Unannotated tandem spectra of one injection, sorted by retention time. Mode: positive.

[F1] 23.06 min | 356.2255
356.223 27
354.337 3
340.213 7
339.216 32
338.212 100
331.020 3
324.317 6
296.244 3
268.211 4
128.024 6
127.039 3
126.036 99
113.055 4
106.067 3
100.027 5
99.024 33
98.001 22
97.010 9

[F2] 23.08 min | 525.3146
525.317 100
523.354 8
510.219 4
495.362 3
490.331 3
463.172 3
415.285 3
402.144 2
401.224 16
351.081 2
347.214 3
335.231 4
334.104 4
316.149 5
303.169 7
258.152 2
121.042 3
105.066 5

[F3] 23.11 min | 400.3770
400.377 65
398.357 10
384.254 2
349.210 2
316.085 2
314.125 2
312.297 16
311.294 100
305.139 3
292.109 2
284.106 2
270.307 3

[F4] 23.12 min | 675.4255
673.288 10
671.792 10
617.326 11
544.111 10
537.501 10
464.259 11
463.236 10
425.209 11
421.220 9
388.158 10
371.122 12
344.238 10
330.147 31
268.115 9
255.231 14
109.097 10
106.070 12
105.069 100

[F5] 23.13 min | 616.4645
614.363 63
600.427 37
599.434 100
584.379 25
583.374 45
504.259 30
456.048 23
442.293 27
429.269 27
408.448 25
408.326 38
373.220 26
371.224 48
331.137 29
290.148 24
130.056 25
116.053 38
91.048 24

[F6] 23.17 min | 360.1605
360.163 100
358.348 27
358.172 10
342.134 24
341.280 9
333.189 9
314.202 9
303.134 19
301.112 8
285.161 9
273.194 8
268.093 33
259.074 7
174.128 13
143.054 7
132.077 9
121.091 10
118.061 8

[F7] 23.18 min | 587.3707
585.322 62
584.958 37
571.113 42
569.121 47
497.236 38
460.329 98
459.326 100
451.217 44
411.215 41
381.326 59
374.158 43
346.150 55
338.074 44
330.160 38
319.135 49
304.094 38
302.131 46
105.068 99

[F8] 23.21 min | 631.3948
631.391 8
629.392 6
573.397 6
572.398 10
571.357 5
516.347 6
498.119 8
377.222 7
373.226 8
360.237 5
331.212 5
330.143 26
270.150 5
265.152 5
121.068 8
109.093 5
106.073 18
105.070 100

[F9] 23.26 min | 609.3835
575.346 5
544.359 5
529.334 5
416.294 5
415.299 14
414.297 37
373.220 5
371.255 5
356.063 5
355.069 13
353.212 5
303.184 7
291.246 5
286.132 4
121.067 5
106.070 11
105.068 100
103.050 6

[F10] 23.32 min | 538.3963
538.399 100
536.293 19
536.185 12
535.345 8
519.238 10
475.198 10
421.207 8
365.224 10
364.202 9
362.239 10
350.093 8
337.245 11
333.199 14
302.124 8
132.079 9
117.082 12
115.071 15
99.078 10

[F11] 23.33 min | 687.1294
367.212 4
366.208 26
365.206 100
356.058 3
355.058 20
343.222 7

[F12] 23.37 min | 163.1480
122.064 35
116.047 34
109.077 62
95.082 100
93.070 59

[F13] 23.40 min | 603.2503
603.254 4
432.136 3
431.132 26
430.127 100
343.232 3
331.120 4
330.116 2
315.109 2
314.119 5
302.109 8
301.108 7
300.100 19

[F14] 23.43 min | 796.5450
796.541 100
780.548 11
779.525 27
691.437 11
607.548 23
585.288 14
505.278 16
503.275 13
480.096 12
479.199 14
453.284 17
451.291 11
430.278 14
365.203 17
354.151 13
344.227 12
343.221 93
330.149 43

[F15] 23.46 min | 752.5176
752.514 100
749.502 3
748.289 2
736.491 10
735.481 16
565.511 3
549.270 2
440.239 2
405.138 2
378.218 2
347.167 2
346.147 3
343.228 4
333.089 2
330.148 2
321.235 3
277.213 2
121.062 2

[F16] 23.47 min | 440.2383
440.238 100
424.329 6
423.316 16
422.264 25
421.307 5
403.259 5
396.253 9
387.262 9
331.228 5
322.772 5
313.038 5
286.096 5
284.174 6
283.178 39
279.203 7
271.186 5
254.177 5
158.100 6

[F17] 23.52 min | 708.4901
708.486 100
706.449 6
705.495 1
693.469 2
692.468 9
691.457 28
579.326 3
523.472 2
377.229 2
361.198 2
347.247 2
346.155 1
343.210 1
335.206 2
331.139 2
321.242 4
277.230 2
121.066 3

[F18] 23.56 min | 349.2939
347.251 100
331.221 42
330.146 31
318.182 21
313.221 23
307.073 18
303.192 21
301.185 24
300.072 18
296.124 23
291.279 18
291.135 19
265.183 24
264.142 21
263.175 19
118.059 34
108.078 21
91.052 20

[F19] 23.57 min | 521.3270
519.320 3
505.264 4
490.243 3
449.218 4
446.242 3
350.136 14
348.185 3
347.171 9
345.201 3
330.143 3
313.179 4
290.119 5
288.091 5
270.080 3
133.089 3
106.071 8
105.069 100
103.050 10

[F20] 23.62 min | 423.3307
421.373 100
421.205 71
391.165 40
387.270 45
380.314 44
371.267 66
365.247 55
363.217 55
355.269 72
339.196 43
330.121 54
329.132 43
315.158 39
276.049 46
265.161 44
263.048 52
130.057 71
118.057 78

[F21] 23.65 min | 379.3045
377.217 100
362.221 12
361.227 11
359.255 21
333.192 12
320.166 11
305.162 22
288.103 11
286.993 11
286.080 10
282.033 10
275.197 10
267.188 10
259.235 10
130.061 23
115.959 9
113.025 9
105.069 26

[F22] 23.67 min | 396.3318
394.341 7
381.329 3
380.311 23
379.302 100
351.237 3
349.122 2
336.148 3
335.279 10
330.156 3
290.116 2
278.120 3
273.213 3
268.124 2
263.075 5
239.150 5
133.090 15
130.056 5
89.053 3

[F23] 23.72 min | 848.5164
848.520 48
833.441 20
832.481 48
479.214 40
439.303 16
439.135 18
411.131 18
402.224 19
393.224 16
393.106 26
370.217 27
347.235 16
319.185 24
303.198 15
300.256 19
299.253 30
106.073 44
105.066 100

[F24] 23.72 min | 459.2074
404.245 8
403.236 37
402.256 6
401.255 16
388.217 8
387.237 8
344.163 30
343.152 13
342.148 53
328.128 33
327.124 100
326.117 24
312.132 14
310.119 16
298.119 20
285.240 21
282.129 11
272.195 7

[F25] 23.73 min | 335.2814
333.168 13
330.276 17
325.208 11
319.178 100
317.210 24
316.133 12
301.175 12
292.203 20
291.162 23
289.153 16
278.234 11
275.144 13
249.057 13
130.062 12
120.035 14
107.100 11
105.069 12
94.060 12

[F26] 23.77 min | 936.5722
921.544 27
577.299 19
555.212 20
505.058 31
485.300 24
479.229 25
452.198 19
439.242 23
387.211 25
346.056 20
319.180 22
304.179 30
303.182 100
286.253 23
273.215 18
272.193 44
132.087 19
105.074 82

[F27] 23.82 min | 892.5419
877.540 24
848.950 10
685.423 14
542.253 12
533.323 23
532.010 16
463.303 12
461.245 10
460.039 10
439.063 11
374.222 15
343.156 10
314.080 10
304.179 23
303.188 39
284.931 11
106.077 27
105.068 100

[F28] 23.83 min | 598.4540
598.455 100
596.298 13
582.434 16
581.421 39
581.234 14
547.342 12
529.214 11
420.082 12
387.200 10
376.219 10
343.217 11
331.227 10
330.149 17
311.302 26
291.214 15
157.117 13
135.081 10
130.063 9

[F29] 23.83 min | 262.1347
260.115 11
172.110 20
145.085 12
133.934 3
129.093 12
120.079 18
118.045 13
117.912 5
117.071 12
116.964 4
116.054 100
114.053 12
113.032 13
103.048 16
99.027 10
96.992 5

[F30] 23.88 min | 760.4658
760.462 100
758.534 8
758.229 5
745.450 8
744.438 18
743.432 36
640.384 4
639.364 11
399.242 4
397.232 5
396.140 4
373.220 6
361.235 7
330.145 5
309.180 5
106.070 7
105.068 40
103.050 5

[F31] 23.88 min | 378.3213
376.258 21
362.204 23
361.274 14
359.269 31
347.226 14
341.214 16
333.192 16
319.170 19
299.161 14
277.168 16
146.125 27
145.121 100
135.087 24
121.066 65
107.080 20
105.067 23
103.053 58
95.089 20

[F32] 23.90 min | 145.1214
133.645 4
132.066 15
118.065 29
112.023 100
109.630 13
101.211 28

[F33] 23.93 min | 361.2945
359.221 12
345.252 9
345.162 10
342.076 13
331.214 11
329.184 14
321.693 10
315.188 10
314.159 10
305.161 21
302.110 10
290.140 11
163.077 8
150.137 9
121.060 59
106.033 20
105.032 100
103.056 22

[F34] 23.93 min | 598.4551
598.453 100
596.323 10
595.398 6
583.428 6
582.444 14
581.426 43
479.224 5
463.216 6
414.311 6
348.101 6
346.138 14
331.240 7
311.295 9
274.097 6
273.195 15
157.133 8
115.073 8
99.082 6

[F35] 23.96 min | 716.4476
716.452 100
714.445 8
713.431 8
701.425 6
700.408 26
699.408 76
596.350 5
595.344 22
544.361 6
523.283 5
417.242 6
387.271 8
373.219 12
372.244 8
371.234 14
121.063 7
105.068 69
101.055 23

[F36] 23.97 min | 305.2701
303.183 100
288.153 23
278.081 31
275.157 21
274.182 22
273.126 22
260.146 19
258.112 17
256.089 20
254.197 34
137.106 28
133.092 30
130.085 36
128.057 27
119.079 27
113.057 70
111.015 23
105.067 39

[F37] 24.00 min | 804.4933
804.486 100
790.482 3
789.477 13
788.465 32
787.464 28
684.407 6
683.400 4
489.268 3
417.233 3
397.239 3
374.211 3
373.216 5
357.205 3
327.194 3
133.095 3
121.061 3
106.072 8
105.068 74

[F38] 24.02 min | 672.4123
670.434 9
669.418 12
657.388 13
656.377 41
655.603 8
655.381 100
552.323 14
551.320 66
507.305 8
497.175 8
463.272 8
447.257 13
445.262 9
373.211 23
330.155 7
327.240 7
106.068 21
105.068 70

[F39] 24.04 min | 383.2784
381.336 40
381.191 100
369.205 44
367.221 81
324.323 43
307.198 37
300.062 61
298.198 35
296.062 48
295.043 31
283.273 36
273.029 53
272.059 32
271.158 34
262.146 34
118.079 34
105.029 67
97.013 31

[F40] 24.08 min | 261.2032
261.202 100
258.879 3
133.067 3
130.158 51
126.061 8
120.069 1
118.068 22
115.048 9
105.067 2
104.064 8
99.037 2
95.070 6

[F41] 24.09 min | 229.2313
165.816 4
156.148 20
130.160 100
123.092 16
117.053 18
115.052 15
107.056 22
98.101 18
97.056 13
91.047 15

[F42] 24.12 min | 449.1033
447.380 32
447.265 21
433.187 16
431.224 16
418.080 45
417.068 100
383.226 16
361.085 35
360.068 18
333.091 20
329.174 15
323.221 33
293.206 22
163.040 61
135.043 20
133.031 26
107.065 17
105.060 37

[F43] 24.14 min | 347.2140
345.025 100
331.118 11
330.141 35
329.233 12
325.125 10
316.124 12
313.223 18
308.157 12
301.168 10
297.094 10
290.114 14
286.703 10
198.223 11
144.077 10
129.043 12
113.054 11
110.056 10
109.112 10

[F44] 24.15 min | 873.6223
859.573 34
858.582 100
857.578 78
821.564 40
819.313 21
414.292 29
413.292 63
412.277 40
355.245 23
347.293 20
339.246 29
338.254 37
337.080 22
330.141 34
326.077 20
309.185 23
161.129 24
119.087 26

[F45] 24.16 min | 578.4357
576.401 52
561.411 19
560.392 46
559.377 75
542.422 20
525.411 37
524.409 100
473.287 14
447.256 35
403.226 16
346.155 17
342.150 19
337.255 14
330.137 27
307.111 15
302.103 14
277.212 24
270.038 13

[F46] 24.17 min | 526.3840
524.249 58
506.285 21
446.216 25
394.310 23
393.309 83
393.106 21
385.161 21
371.059 26
331.140 23
330.141 36
320.104 24
311.083 21
304.176 21
268.108 25
265.084 36
117.082 28
116.072 100
105.063 26

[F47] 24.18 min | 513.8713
511.226 59
499.329 45
498.105 92
495.317 56
477.274 46
459.137 56
398.129 50
387.301 43
371.224 44
360.047 42
349.236 43
346.142 56
317.187 43
303.114 100
286.095 52
283.734 44
269.168 46
130.062 82

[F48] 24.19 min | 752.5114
752.508 100
750.511 15
736.508 12
735.485 27
734.469 8
607.196 8
520.360 12
472.180 17
421.215 12
409.298 11
393.208 13
387.279 10
371.242 11
356.132 9
351.208 8
330.141 13
316.100 8
277.207 7

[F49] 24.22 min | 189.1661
173.094 24
146.089 66
145.089 74
144.078 75
143.078 20
133.104 100
132.077 26
130.061 52
120.086 38
119.158 16
119.078 42
117.065 36
109.093 52
105.078 85
104.045 30
103.047 84
102.047 42
91.045 51

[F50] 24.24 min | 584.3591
584.363 8
571.386 3
568.348 4
567.325 12
464.267 10
463.262 27
414.130 7
408.227 3
359.216 13
359.095 3
347.020 3
346.024 15
345.021 100
320.182 3
315.177 3
272.110 3
109.102 3
105.067 21

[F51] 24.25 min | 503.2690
503.268 87
489.250 5
488.245 16
487.236 3
473.222 8
333.166 4
332.162 27
331.152 14
330.149 58
317.138 3
316.133 16
315.127 5
314.119 5
300.106 5
292.127 5
291.120 20
290.117 100
288.103 3

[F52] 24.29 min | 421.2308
421.230 100
419.255 4
404.312 1
403.268 2
387.256 2
385.235 2
377.725 2
367.230 1
347.247 2
332.218 2
331.137 2
330.128 1
321.146 23
318.096 2
297.216 2
287.994 1
259.141 1
105.071 4

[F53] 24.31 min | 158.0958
142.181 8
131.064 23
118.054 18
116.051 22
115.050 100
114.040 19
91.046 13
89.028 22

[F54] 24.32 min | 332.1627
332.163 100
330.148 91
317.134 4
316.133 23
315.131 18
314.119 13
303.121 3
302.118 9
301.108 6
300.102 13
288.106 7
286.087 4
284.104 3
274.091 4
272.092 3
131.053 4
105.033 4
103.051 5

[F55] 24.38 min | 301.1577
289.115 61
288.126 100
285.214 50
278.696 40
273.146 33
272.152 37
259.119 35
170.096 38
145.065 40
132.071 33
120.075 37
117.060 39
115.050 58
113.063 42
111.001 39
110.060 39
109.105 77
103.051 50

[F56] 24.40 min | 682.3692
680.356 5
382.230 5
377.160 22
376.153 100
375.138 24
374.138 56
359.148 14
358.141 69
356.138 4
342.108 4
341.103 3
338.116 3
331.151 6
330.147 18
316.096 6
315.125 5
304.125 4
288.090 5

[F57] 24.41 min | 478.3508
476.292 58
459.259 55
433.271 65
379.287 48
342.099 52
338.171 58
316.099 55
308.178 53
307.217 50
289.161 48
287.146 84
275.161 52
273.132 100
272.098 63
265.179 48
133.086 87
130.061 72
105.074 52

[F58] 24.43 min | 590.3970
588.308 98
588.122 51
573.304 62
438.082 49
437.325 46
430.126 49
428.145 55
423.245 48
416.263 60
415.198 59
330.150 66
302.114 55
291.217 100
288.075 53
276.170 51
257.114 52
130.060 72
107.043 68

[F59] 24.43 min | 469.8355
468.258 68
467.265 32
454.296 33
420.359 29
420.209 100
413.143 25
407.258 37
407.162 24
373.225 45
371.244 28
335.202 32
330.217 25
322.142 32
298.156 35
296.160 24
278.221 36
268.072 25
95.008 25

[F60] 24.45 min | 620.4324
620.431 100
618.289 9
604.416 41
603.408 74
491.276 30
446.149 12
357.088 8
331.155 7
330.146 11
322.250 8
321.239 20
315.124 10
305.160 7
289.078 7
278.217 7
277.208 21
133.079 7
105.063 7

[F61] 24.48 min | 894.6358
881.617 67
879.417 66
690.297 75
553.241 100
547.369 75
537.177 67
527.189 62
507.218 66
502.913 71
496.357 66
434.127 60
429.341 70
416.293 93
395.654 63
371.245 77
338.127 70
298.146 60
130.168 77

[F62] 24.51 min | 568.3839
566.328 70
553.082 35
531.250 31
525.270 33
423.322 38
403.222 32
396.238 36
380.081 34
357.186 37
355.261 47
341.114 36
339.286 37
335.251 33
333.202 35
291.238 100
121.069 35
106.065 36
91.046 39

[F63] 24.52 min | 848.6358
834.614 65
833.589 60
832.609 98
678.355 48
667.270 50
471.265 36
466.341 64
449.712 44
440.143 38
426.305 54
408.285 56
407.294 65
395.185 42
374.166 40
349.246 100
330.178 44
291.204 60
117.092 68

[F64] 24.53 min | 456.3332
454.269 8
440.277 8
423.176 22
422.250 10
421.242 15
371.205 12
368.159 8
359.244 9
347.152 7
345.240 10
342.157 9
286.244 25
285.239 100
283.173 17
279.183 11
130.063 7
98.979 21
95.081 10

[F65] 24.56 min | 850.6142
850.613 100
837.547 56
835.583 43
834.581 74
833.569 27
503.276 40
490.242 20
474.177 21
441.232 25
440.098 29
438.361 27
435.112 37
423.201 28
414.299 30
362.230 25
349.193 29
330.160 21
291.231 29

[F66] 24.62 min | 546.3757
544.367 25
531.276 24
415.269 26
407.200 23
371.246 27
358.237 20
353.232 23
343.177 19
330.148 30
309.189 32
292.223 22
291.228 100
290.110 26
133.090 28
132.083 20
121.061 41
119.043 24
98.093 26

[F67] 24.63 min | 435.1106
433.345 72
433.257 100
401.235 36
378.106 36
374.130 38
371.235 49
369.191 36
348.137 39
331.225 58
330.148 68
322.089 46
318.139 37
316.113 35
291.088 38
289.720 39
257.194 40
128.059 62
106.069 38

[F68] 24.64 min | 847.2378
834.604 21
833.593 16
832.593 16
831.591 31
503.265 20
502.212 11
477.326 13
477.134 13
437.111 19
436.121 42
435.102 100
407.303 14
349.249 13
330.169 11
314.114 13
299.254 13
291.205 14
117.087 13

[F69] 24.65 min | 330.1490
330.150 100
316.129 3
315.122 16
314.119 20
312.141 2
301.100 4
300.101 10
298.116 1
297.117 2
288.104 5
287.096 1
286.092 5
283.102 1
282.097 2
274.094 2
273.074 2
270.094 1
105.036 2

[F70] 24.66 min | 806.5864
806.585 100
793.541 8
791.560 9
790.565 19
789.562 17
513.042 3
460.238 4
435.117 4
427.260 4
423.223 3
397.255 6
391.231 3
387.273 3
373.036 4
371.257 3
331.170 4
330.154 4
303.179 3

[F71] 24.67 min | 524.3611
522.344 13
522.198 16
503.284 18
441.277 14
422.146 14
379.271 17
377.256 14
376.130 13
359.215 14
341.182 22
335.079 16
328.093 18
309.188 21
292.240 27
291.229 100
265.172 17
133.094 18
121.065 18

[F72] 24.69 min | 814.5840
799.525 46
780.549 78
762.535 81
761.510 56
744.499 51
743.519 58
521.348 75
460.264 41
413.160 44
411.244 44
372.253 47
371.247 46
355.260 97
354.254 71
353.241 78
335.236 100
330.147 85
317.235 41

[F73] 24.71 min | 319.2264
317.200 100
317.112 50
304.201 23
303.175 34
301.279 19
298.126 21
289.145 23
281.158 21
277.234 24
273.132 27
272.135 25
259.129 25
143.097 18
132.078 18
119.079 43
117.083 24
106.063 40
91.046 25

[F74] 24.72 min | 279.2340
277.232 57
271.087 43
263.224 62
252.115 46
250.099 46
229.077 44
144.902 54
130.059 58
129.045 58
126.861 41
120.073 58
118.057 51
111.107 54
109.106 52
107.081 57
95.084 96
93.059 66
91.057 100

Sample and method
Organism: Bacteria (unidentified marine isolate)
Acquired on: micrOTOF-Q II
Preparation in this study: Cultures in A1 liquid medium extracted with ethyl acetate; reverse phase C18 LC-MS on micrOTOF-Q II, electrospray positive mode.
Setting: cnidarian-associated
Method: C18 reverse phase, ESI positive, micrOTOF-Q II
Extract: ethyl acetate
Material: bacterial culture extract
Medium: A1 liquid medium
Insecticidal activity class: C
Project: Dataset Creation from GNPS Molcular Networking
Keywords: Marine, Bacteria
Accession: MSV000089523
